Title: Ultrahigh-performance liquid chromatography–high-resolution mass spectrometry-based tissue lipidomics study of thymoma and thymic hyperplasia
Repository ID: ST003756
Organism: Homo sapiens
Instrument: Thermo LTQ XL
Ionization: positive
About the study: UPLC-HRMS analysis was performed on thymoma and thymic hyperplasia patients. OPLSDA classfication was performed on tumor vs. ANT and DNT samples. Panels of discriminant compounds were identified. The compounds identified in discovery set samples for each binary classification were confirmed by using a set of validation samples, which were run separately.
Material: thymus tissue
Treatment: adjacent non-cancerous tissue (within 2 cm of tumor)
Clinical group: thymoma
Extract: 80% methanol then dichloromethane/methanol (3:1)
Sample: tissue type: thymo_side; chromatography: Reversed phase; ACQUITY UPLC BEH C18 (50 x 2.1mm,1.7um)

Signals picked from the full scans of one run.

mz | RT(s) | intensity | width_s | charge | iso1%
474.320 | 65 | 6.3e3 | 4 | - | -
864.556 | 65 | 6.2e3 | 20 | 1 | 55
583.321 | 65 | 5.7e3 | 7 | - | -
457.293 | 65 | 4.8e3 | 4 | - | -
240.152 | 65 | 3.7e3 | 24 | - | -
526.312 | 66 | 4.5e4 | 7 | 1 | 22
314.341 | 66 | 4.1e4 | 5 | - | -
824.561 | 66 | 3.0e4 | 8 | 1 | 54
582.205 | 66 | 2.9e4 | 5 | 1 | 39
482.358 | 66 | 2.0e4 | 6 | - | -
678.431 | 66 | 1.7e4 | 7 | 1 | 30
672.523 | 66 | 1.5e4 | 5 | - | -
694.426 | 66 | 9.0e3 | 6 | - | -
350.325 | 66 | 8.8e3 | 11 | - | -
502.350 | 66 | 8.6e3 | 6 | - | -
709.486 | 66 | 8.0e3 | 6 | - | -
699.370 | 66 | 6.4e3 | 6 | - | -
307.226 | 66 | 5.0e3 | 4 | - | -
388.392 | 66 | 4.6e3 | 23 | - | -
888.557 | 66 | 3.2e3 | 5 | - | -
354.336 | 67 | 1.5e4 | 5 | - | -
196.816 | 67 | 1.5e4 | 19 | - | -
546.397 | 67 | 1.0e4 | 7 | - | -
748.473 | 67 | 9.8e3 | 8 | - | -
508.373 | 67 | 8.8e3 | 5 | - | -
624.348 | 67 | 8.5e3 | 6 | - | -
711.502 | 67 | 7.9e3 | 5 | - | -
284.330 | 67 | 7.6e3 | 7 | - | -
198.700 | 67 | 7.4e3 | 8 | - | -
428.371 | 67 | 6.4e3 | 4 | - | -
850.578 | 67 | 6.4e3 | 8 | - | -
104.738 | 67 | 6.0e3 | 5 | - | -
371.362 | 67 | 5.9e3 | 4 | - | -
794.796 | 67 | 5.5e3 | 6 | - | -
734.016 | 67 | 4.5e3 | 5 | - | -
102.128 | 67 | 4.5e3 | 11 | - | -
689.456 | 67 | 4.4e3 | 4 | - | -
884.080 | 67 | 3.7e3 | 7 | - | -
198.695 | 67 | 3.7e3 | 13 | - | -
298.273 | 67 | 3.0e3 | 6 | - | -
605.077 | 68 | 6.6e4 | 5 | 3 | 76
477.345 | 68 | 3.5e4 | 5 | 1 | 34
806.551 | 68 | 2.6e4 | 8 | 1 | 60
102.292 | 68 | 2.1e4 | 4 | - | -
102.348 | 68 | 2.0e4 | 4 | - | -
324.216 | 68 | 1.2e4 | 8 | - | -
628.496 | 68 | 1.2e4 | 6 | - | -
532.337 | 68 | 8.8e3 | 7 | - | -
458.324 | 68 | 8.8e3 | 4 | - | -
665.462 | 68 | 8.8e3 | 9 | 2 | 58
689.489 | 68 | 8.0e3 | 6 | 2 | 57
486.355 | 68 | 6.4e3 | 7 | - | -
643.949 | 68 | 6.1e3 | 7 | - | -
934.627 | 68 | 5.5e3 | 8 | 2 | 74
844.530 | 68 | 4.3e3 | 17 | - | -
638.400 | 69 | 2.4e4 | 6 | 1 | 40
270.315 | 69 | 2.4e4 | 5 | - | -
822.545 | 69 | 1.9e4 | 8 | 1 | 44
584.471 | 69 | 1.6e4 | 5 | - | -
834.583 | 69 | 1.4e4 | 6 | 1 | 51
820.529 | 69 | 1.1e4 | 12 | 1 | 43
912.614 | 69 | 1.0e4 | 4 | 2 | 66
848.561 | 69 | 9.6e3 | 12 | 1 | 56
846.544 | 69 | 9.1e3 | 22 | - | -
652.379 | 69 | 8.7e3 | 7 | - | -
676.415 | 69 | 7.7e3 | 7 | - | -
666.394 | 69 | 7.1e3 | 6 | - | -
839.550 | 69 | 6.6e3 | 7 | 2 | 60
687.474 | 69 | 5.0e3 | 9 | 2 | 110
221.060 | 69 | 4.9e3 | 7 | - | -
862.064 | 69 | 4.2e3 | 5 | - | -
785.501 | 69 | 4.1e3 | 19 | - | -
388.340 | 69 | 3.6e3 | 7 | - | -
865.539 | 69 | 3.4e3 | 4 | - | -
741.978 | 69 | 3.3e3 | 20 | - | -
125.070 | 69 | 3.1e3 | 6 | - | -
436.340 | 70 | 4.9e4 | 13 | 1 | 18
590.402 | 70 | 2.8e4 | 5 | 3 | 86
734.494 | 70 | 2.1e4 | 6 | 1 | 47
645.462 | 70 | 1.1e4 | 6 | 2 | 58
890.602 | 70 | 1.0e4 | 7 | 2 | 103
575.726 | 70 | 9.3e3 | 6 | 3 | 112
667.476 | 70 | 9.3e3 | 6 | 2 | 84
750.487 | 70 | 9.0e3 | 10 | 1 | 66
868.587 | 70 | 8.4e3 | 7 | 2 | 134
354.310 | 70 | 6.6e3 | 4 | - | -
558.353 | 70 | 5.2e3 | 6 | - | -
719.965 | 70 | 4.3e3 | 7 | - | -
855.037 | 70 | 3.5e3 | 4 | - | -
502.313 | 70 | 3.4e3 | 5 | - | -
690.466 | 70 | 3.2e3 | 7 | - | -
540.445 | 71 | 1.4e4 | 5 | - | -
623.450 | 71 | 1.1e4 | 7 | 2 | 91
601.436 | 71 | 8.1e3 | 6 | 2 | 63
846.571 | 71 | 8.0e3 | 8 | 2 | 101
643.447 | 71 | 7.3e3 | 7 | - | -
868.585 | 71 | 7.1e3 | 5 | 2 | 159
196.154 | 71 | 6.2e3 | 12 | - | -
462.274 | 71 | 5.3e3 | 9 | - | -
982.547 | 71 | 3.3e3 | 11 | - | -
